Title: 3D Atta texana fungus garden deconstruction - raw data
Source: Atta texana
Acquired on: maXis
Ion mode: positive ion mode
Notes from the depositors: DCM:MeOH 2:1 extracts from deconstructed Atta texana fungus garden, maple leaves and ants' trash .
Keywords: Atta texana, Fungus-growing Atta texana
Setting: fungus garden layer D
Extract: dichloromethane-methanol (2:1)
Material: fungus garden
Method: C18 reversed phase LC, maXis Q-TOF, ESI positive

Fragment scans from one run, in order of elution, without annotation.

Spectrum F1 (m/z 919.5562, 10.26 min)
535.2172 [6], 537.2507 [8], 538.2526 [9], 589.2311 [8], 591.2594 [31], 592.2768 [16], 593.2702 [24], 594.2717 [8], 607.2620 [9], 608.2594 [6], 609.2711 [17], 624.2552 [7], 625.2232 [11], 635.2872 [14], 636.2924 [11], 673.2980 [23], 674.3073 [12], 679.3080 [8], 691.3094 [100], 692.3151 [40], 885.5495 [6], 886.5574 [6], 901.5547 [31], 902.5441 [21], 903.5621 [27], 904.5532 [9], 917.5486 [9], 919.5527 [59]

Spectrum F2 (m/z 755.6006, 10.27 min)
95.0766 [7], 109.1050 [7], 173.1340 [9], 201.1234 [8], 203.1784 [8], 259.1666 [22], 260.1778 [20], 261.1813 [42], 262.1832 [21], 277.1749 [8], 279.1873 [7], 284.2657 [15], 319.2327 [7], 407.2841 [6], 407.3740 [6], 411.3542 [9], 421.3479 [17], 423.3702 [13], 436.3072 [7], 437.3383 [9], 438.3136 [6], 453.3333 [14], 629.5045 [8], 751.5687 [8], 752.5752 [9], 753.5586 [8], 753.5961 [8], 755.6036 [100]

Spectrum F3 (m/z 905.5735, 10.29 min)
175.1548 [6], 181.1229 [7], 434.2427 [7], 460.2459 [8], 516.2310 [6], 567.2319 [6], 575.2567 [11], 591.2626 [19], 592.2637 [19], 593.2676 [40], 594.2784 [12], 607.2546 [7], 607.3236 [6], 609.2664 [32], 610.2355 [6], 610.2908 [9], 627.2376 [26], 627.2920 [13], 628.2348 [9], 628.2687 [14], 635.2826 [6], 676.3267 [6], 843.5441 [7], 845.5648 [10], 887.5561 [7], 902.5549 [13], 903.5615 [25], 905.5731 [100]

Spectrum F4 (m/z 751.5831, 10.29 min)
149.0839 [2], 151.1147 [2], 161.1318 [2], 165.0868 [3], 186.1297 [2], 203.1808 [5], 209.1558 [3], 223.1129 [3], 240.2080 [2], 243.1298 [3], 245.1496 [7], 259.1642 [28], 260.1755 [19], 261.1807 [100], 262.1849 [14], 267.1895 [2], 279.1947 [4], 283.2627 [6], 284.2701 [2], 300.1904 [2], 407.3613 [3], 421.3416 [2], 423.3613 [3], 453.3234 [4], 513.3937 [5], 552.3317 [2], 749.5727 [7], 751.5836 [29]

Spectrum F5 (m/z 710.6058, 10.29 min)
133.1009 [2], 189.1625 [2], 191.1768 [2], 217.1586 [2], 243.1912 [3], 285.2159 [2], 383.1410 [3], 405.3523 [3], 421.3473 [4], 423.3607 [45], 424.3681 [16], 439.2033 [14], 440.2093 [6], 495.2653 [90], 496.2688 [35], 497.2684 [7], 551.2440 [2], 551.3261 [100], 552.3307 [41], 553.3307 [6], 554.3312 [2], 607.3905 [88], 608.3944 [41], 609.4022 [10], 610.4050 [2], 663.4542 [55], 664.4542 [28], 665.4601 [6]

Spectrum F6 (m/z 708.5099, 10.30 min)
283.2616 [4], 383.1403 [3], 423.3603 [11], 424.3622 [2], 439.2028 [19], 440.2058 [4], 495.2643 [98], 496.2683 [32], 497.2709 [5], 551.3267 [100], 552.3312 [34], 553.3326 [8], 607.3895 [92], 608.3925 [37], 609.3952 [8], 663.4525 [51], 664.4555 [24], 665.4583 [5], 705.5386 [1], 708.5103 [1]

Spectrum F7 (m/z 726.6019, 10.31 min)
169.0990 [3], 189.1608 [3], 199.1496 [3], 247.1270 [3], 328.2743 [3], 339.2694 [4], 383.3341 [3], 393.3115 [3], 407.3307 [12], 408.3358 [4], 411.3217 [14], 412.3277 [3], 417.3155 [4], 418.3195 [3], 435.3214 [20], 436.3309 [3], 453.3342 [24], 454.3401 [10], 471.3478 [27], 472.3493 [10], 495.2672 [4], 496.2642 [3], 552.3305 [3], 553.3423 [3], 664.5933 [3], 685.4330 [100], 686.4371 [47], 687.4406 [10]

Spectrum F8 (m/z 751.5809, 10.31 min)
121.0995 [3], 139.0848 [3], 147.0826 [3], 159.1164 [4], 186.1308 [3], 187.1215 [3], 231.2128 [3], 235.1739 [4], 243.1368 [3], 245.1440 [3], 259.1664 [24], 260.1730 [15], 261.1811 [100], 262.1860 [15], 279.1938 [3], 307.1844 [2], 411.3530 [3], 453.3355 [7], 493.3151 [3], 513.4000 [4], 514.3830 [3], 663.4519 [5], 731.5599 [4], 733.5870 [4], 748.5582 [3], 748.6491 [2], 749.5678 [9], 751.5800 [39]

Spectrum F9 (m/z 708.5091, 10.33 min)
283.2622 [2], 383.1398 [2], 423.3612 [1], 439.2030 [18], 440.2069 [4], 495.2648 [97], 496.2672 [26], 497.2726 [5], 551.3270 [100], 552.3311 [35], 553.3348 [7], 607.3902 [81], 608.3934 [33], 609.3992 [8], 610.3990 [1], 663.4523 [47], 664.4568 [21], 665.4593 [5], 708.5095 [1]

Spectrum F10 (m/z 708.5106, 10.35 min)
283.2604 [5], 363.1732 [2], 383.1419 [4], 423.3610 [3], 437.3345 [1], 439.2016 [19], 440.2039 [6], 441.2027 [2], 455.3526 [1], 495.2641 [100], 496.2697 [29], 497.2724 [7], 551.3270 [93], 552.3306 [29], 553.3337 [7], 607.3889 [65], 608.3937 [25], 609.3970 [5], 663.4519 [29], 664.4547 [15], 665.4586 [2]

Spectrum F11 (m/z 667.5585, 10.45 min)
104.0602 [19], 137.1354 [16], 139.0726 [16], 149.1324 [21], 151.0777 [16], 153.1264 [16], 161.1261 [20], 173.0977 [26], 175.1467 [53], 187.1505 [32], 189.1606 [27], 199.0953 [18], 203.1786 [20], 210.1545 [19], 249.1886 [28], 255.2142 [16], 281.2975 [20], 282.2766 [100], 284.2700 [30], 299.3010 [21], 405.2765 [19], 423.3669 [84], 424.3474 [23], 603.5751 [20], 622.0154 [27], 647.4833 [16], 665.5179 [23], 665.5573 [22]

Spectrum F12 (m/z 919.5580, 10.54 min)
477.2668 [20], 491.2377 [16], 492.2492 [9], 503.2393 [15], 506.2658 [16], 507.2669 [11], 518.2316 [15], 519.2383 [10], 519.2727 [13], 535.2546 [22], 536.2499 [18], 549.2407 [11], 563.2630 [33], 564.2676 [19], 578.2873 [65], 579.2883 [30], 591.2608 [27], 592.2650 [14], 604.2699 [13], 609.2681 [13], 622.2762 [63], 623.2812 [26], 651.2784 [14], 901.5394 [27], 902.5468 [20], 903.5272 [12], 917.5538 [14], 919.5591 [100]

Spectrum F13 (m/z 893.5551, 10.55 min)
165.0883 [2], 175.1516 [2], 189.1688 [2], 235.1410 [2], 365.2209 [2], 443.3777 [2], 538.2597 [2], 539.2402 [100], 540.2441 [43], 541.2508 [6], 551.2327 [3], 555.2354 [3], 571.2698 [3], 582.2235 [2], 583.2507 [3], 591.2670 [2], 610.2457 [2], 614.2605 [5], 615.2604 [39], 616.2561 [16], 695.5059 [2], 871.5365 [3], 871.5897 [2], 872.5373 [2], 889.5276 [3], 890.5488 [6], 891.5465 [5], 893.5537 [24]

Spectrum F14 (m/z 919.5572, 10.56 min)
477.2644 [19], 491.2418 [10], 503.2411 [8], 506.2675 [24], 507.2738 [14], 518.2318 [15], 519.2750 [12], 531.2407 [9], 535.2506 [12], 536.2418 [16], 537.2484 [8], 549.2507 [7], 550.2547 [10], 563.2647 [32], 564.2711 [12], 578.2905 [60], 579.2894 [23], 591.2592 [21], 592.2668 [8], 604.2674 [24], 605.2684 [9], 609.2726 [11], 622.2795 [34], 623.2822 [16], 651.2815 [14], 901.5464 [32], 902.5461 [23], 919.5580 [100]

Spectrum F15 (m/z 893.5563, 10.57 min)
137.1281 [1], 140.0821 [1], 159.0877 [2], 167.1776 [1], 253.1004 [1], 414.3792 [1], 537.2436 [1], 538.2379 [1], 539.2424 [100], 540.2455 [34], 541.2395 [4], 547.3862 [1], 571.2623 [1], 583.2296 [3], 609.2754 [1], 614.2614 [3], 615.2580 [28], 616.2574 [14], 617.2578 [3], 724.5751 [1], 734.5575 [1], 889.5490 [3], 890.5428 [2], 891.5452 [2], 891.6058 [2], 891.6713 [1], 893.5524 [25]

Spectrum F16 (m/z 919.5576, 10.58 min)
477.2653 [26], 491.2478 [16], 503.2449 [15], 506.2654 [32], 507.2654 [14], 518.2375 [27], 519.2704 [13], 534.2541 [11], 535.2302 [13], 535.2679 [13], 536.2339 [11], 536.2591 [11], 549.2513 [12], 563.2618 [34], 564.2665 [21], 578.2910 [77], 579.2904 [17], 591.2586 [23], 592.2645 [11], 604.2678 [14], 605.2728 [12], 609.2649 [10], 622.2793 [42], 623.2859 [19], 651.2790 [11], 901.5526 [30], 902.5463 [35], 919.5623 [100]

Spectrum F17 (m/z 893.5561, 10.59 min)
107.0854 [1], 151.1167 [2], 203.1465 [1], 211.1380 [2], 225.1601 [1], 250.1165 [1], 291.1983 [1], 538.2364 [2], 539.2417 [100], 540.2444 [36], 541.2491 [6], 566.1912 [1], 572.2662 [2], 583.2275 [4], 585.2381 [1], 592.2667 [1], 611.2714 [2], 614.2495 [2], 614.2888 [2], 615.2571 [42], 616.2628 [17], 617.2712 [3], 889.5383 [2], 889.5970 [2], 890.5476 [2], 891.5589 [1], 891.6810 [1], 893.5577 [29]

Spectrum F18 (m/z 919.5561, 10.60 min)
477.2713 [23], 491.2444 [19], 503.2487 [21], 506.2633 [16], 518.2308 [27], 519.2509 [15], 531.2379 [15], 535.2350 [36], 536.2379 [28], 563.2714 [34], 564.2670 [16], 578.2916 [67], 579.2690 [53], 581.2715 [14], 591.2560 [32], 592.2646 [24], 607.2524 [19], 609.2629 [16], 622.2733 [45], 623.2756 [22], 639.2783 [74], 640.2872 [32], 641.2885 [22], 651.2825 [24], 901.5476 [22], 902.5415 [16], 917.5743 [44], 919.5568 [100]

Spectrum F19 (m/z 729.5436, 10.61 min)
107.0695 [7], 111.0794 [7], 133.1095 [8], 178.1634 [6], 191.1828 [6], 206.1589 [7], 209.1314 [7], 211.1390 [6], 215.1804 [8], 233.1598 [7], 243.1705 [6], 254.1792 [6], 285.1464 [6], 289.2115 [6], 303.1965 [7], 362.2561 [8], 423.3543 [10], 461.3371 [7], 473.2974 [13], 474.3172 [7], 486.2854 [6], 573.3832 [7], 644.4600 [8], 664.5369 [7], 689.5363 [7], 697.3568 [6], 727.3512 [6], 729.5421 [100]

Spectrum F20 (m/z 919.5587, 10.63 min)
477.2656 [26], 491.2527 [19], 503.2427 [14], 508.2886 [12], 518.2395 [22], 521.2488 [12], 535.2343 [21], 536.2567 [23], 537.2335 [12], 552.2723 [27], 564.2592 [13], 565.2455 [18], 566.2266 [18], 567.2537 [13], 578.2830 [13], 579.2619 [46], 580.2678 [25], 607.2585 [17], 609.2584 [19], 622.2867 [34], 623.1998 [13], 623.2863 [19], 639.2792 [73], 640.2760 [61], 641.2888 [22], 902.5268 [12], 917.5894 [44], 919.5592 [100]

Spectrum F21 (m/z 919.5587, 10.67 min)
503.2485 [5], 504.2462 [4], 531.2393 [25], 532.2399 [5], 536.2481 [5], 559.2346 [13], 560.2319 [4], 565.2415 [8], 566.2446 [5], 579.2543 [13], 580.2574 [7], 591.2597 [100], 592.2621 [38], 593.2655 [12], 607.2586 [4], 609.2524 [4], 609.2809 [5], 625.2590 [5], 639.2811 [29], 640.2775 [5], 641.3027 [4], 643.2260 [5], 659.2828 [19], 677.2981 [27], 678.3023 [10], 901.5438 [4], 917.5718 [25], 919.5601 [31]

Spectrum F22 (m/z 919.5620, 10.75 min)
477.2752 [16], 503.2424 [46], 504.2500 [20], 521.2601 [12], 531.2356 [19], 547.2406 [17], 552.2695 [21], 559.2370 [15], 565.2374 [26], 566.2365 [13], 579.2593 [70], 580.2633 [39], 591.2664 [55], 592.2596 [33], 607.2575 [91], 608.2548 [35], 639.2791 [100], 640.2817 [45], 641.2689 [18], 677.3054 [29], 678.2950 [21], 833.5346 [14], 885.5518 [54], 886.5709 [28], 901.5463 [17], 902.5593 [15], 917.5803 [58], 919.5580 [77]

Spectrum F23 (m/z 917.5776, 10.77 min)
503.2332 [11], 503.2654 [12], 504.2585 [11], 520.2317 [10], 552.2668 [35], 554.2501 [12], 565.2528 [16], 566.2441 [12], 579.2647 [77], 580.2620 [14], 581.2696 [11], 591.2531 [22], 606.2433 [11], 607.2548 [69], 608.2558 [19], 609.2641 [11], 639.2787 [100], 640.2866 [43], 641.2725 [13], 677.2929 [12], 799.5564 [18], 800.5465 [12], 885.5463 [45], 886.5269 [12], 886.5690 [13], 899.5350 [16], 901.5466 [17], 917.5835 [49]

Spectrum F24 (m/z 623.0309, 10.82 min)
102.1334 [11], 106.9691 [12], 168.9736 [9], 187.9402 [12], 204.9746 [10], 227.2052 [20], 247.1678 [11], 254.9251 [10], 267.8673 [9], 273.1107 [10], 311.9432 [18], 329.9476 [10], 351.9590 [16], 352.9407 [14], 393.9655 [39], 411.9905 [10], 413.9741 [16], 415.9797 [10], 416.9685 [12], 455.9886 [28], 458.2789 [10], 477.9918 [32], 540.0054 [91], 541.0120 [21], 558.0153 [30], 602.0291 [9], 603.0137 [13], 623.0338 [100]

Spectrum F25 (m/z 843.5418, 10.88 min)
97.1021 [3], 119.0853 [3], 138.0695 [3], 163.1141 [2], 175.0809 [2], 189.1341 [2], 211.1354 [2], 217.1933 [2], 219.1824 [3], 229.1233 [3], 233.1505 [4], 239.1672 [3], 249.1101 [3], 335.2239 [3], 403.1869 [3], 491.2071 [3], 492.2095 [2], 503.2427 [61], 504.2465 [21], 505.2528 [6], 521.2562 [17], 547.2266 [3], 565.2463 [100], 566.2482 [38], 567.2552 [12], 568.2269 [3], 781.5889 [3], 843.5386 [12]

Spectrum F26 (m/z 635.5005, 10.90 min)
111.0838 [6], 119.0855 [3], 133.1082 [3], 147.0933 [3], 163.1553 [2], 166.0963 [3], 175.1487 [20], 185.1167 [2], 191.1919 [3], 207.1433 [4], 209.0678 [3], 230.2023 [3], 241.1000 [2], 243.2202 [3], 273.2193 [2], 275.1273 [3], 279.1622 [2], 299.2304 [4], 376.2977 [2], 389.3202 [2], 421.3448 [9], 439.3518 [2], 600.3048 [2], 617.4904 [100], 618.4921 [58], 619.4986 [7], 633.3904 [3], 635.5060 [25]

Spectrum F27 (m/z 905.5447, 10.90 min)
505.2282 [20], 515.2458 [12], 539.2368 [20], 540.2321 [51], 541.2354 [29], 567.2341 [29], 568.2252 [14], 575.2679 [51], 576.2681 [11], 591.2622 [34], 592.2678 [12], 607.2551 [49], 608.2604 [33], 609.2401 [32], 610.2457 [10], 625.2673 [33], 626.2731 [17], 627.2423 [100], 628.2520 [53], 661.3087 [39], 662.3047 [30], 883.5429 [13], 887.5316 [21], 888.5417 [12], 901.5452 [13], 902.5514 [11], 903.5672 [39], 905.5490 [48]

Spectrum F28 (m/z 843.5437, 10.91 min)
105.0716 [1], 127.1149 [3], 147.1115 [1], 151.0362 [1], 192.0930 [2], 219.1743 [1], 235.1372 [2], 274.2275 [1], 283.1177 [1], 409.2636 [2], 420.2315 [2], 423.3837 [1], 503.2465 [43], 504.2479 [17], 505.2555 [3], 506.2411 [2], 521.2481 [10], 522.2556 [5], 523.2630 [2], 547.2201 [2], 564.2338 [4], 565.1747 [2], 565.2440 [100], 566.2494 [39], 567.2563 [10], 843.5527 [8]

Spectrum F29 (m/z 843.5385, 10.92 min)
149.1425 [1], 161.1327 [2], 164.1193 [1], 183.1105 [1], 191.1433 [1], 203.1095 [1], 217.0477 [2], 221.1552 [1], 291.1636 [2], 343.3433 [2], 355.2459 [1], 386.2711 [1], 454.3563 [2], 477.2664 [2], 491.2068 [2], 492.2118 [5], 503.2436 [39], 504.2449 [17], 505.2632 [4], 521.2546 [8], 522.2515 [6], 564.2431 [5], 565.0840 [1], 565.2431 [100], 566.2507 [32], 567.2516 [8], 742.5740 [1], 843.5473 [6]

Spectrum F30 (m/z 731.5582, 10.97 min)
123.1136 [2], 145.0948 [2], 165.1245 [2], 175.1546 [2], 177.1603 [2], 191.1775 [2], 211.1698 [2], 219.1772 [3], 225.0410 [2], 263.1629 [4], 285.2205 [2], 293.2171 [3], 294.2805 [4], 295.2299 [2], 393.2935 [2], 411.3332 [2], 431.3321 [7], 475.3224 [14], 476.3226 [4], 483.3658 [2], 487.3139 [2], 603.4657 [2], 617.4717 [2], 662.5461 [3], 689.5312 [2], 711.5505 [2], 729.5059 [3], 731.5574 [100]
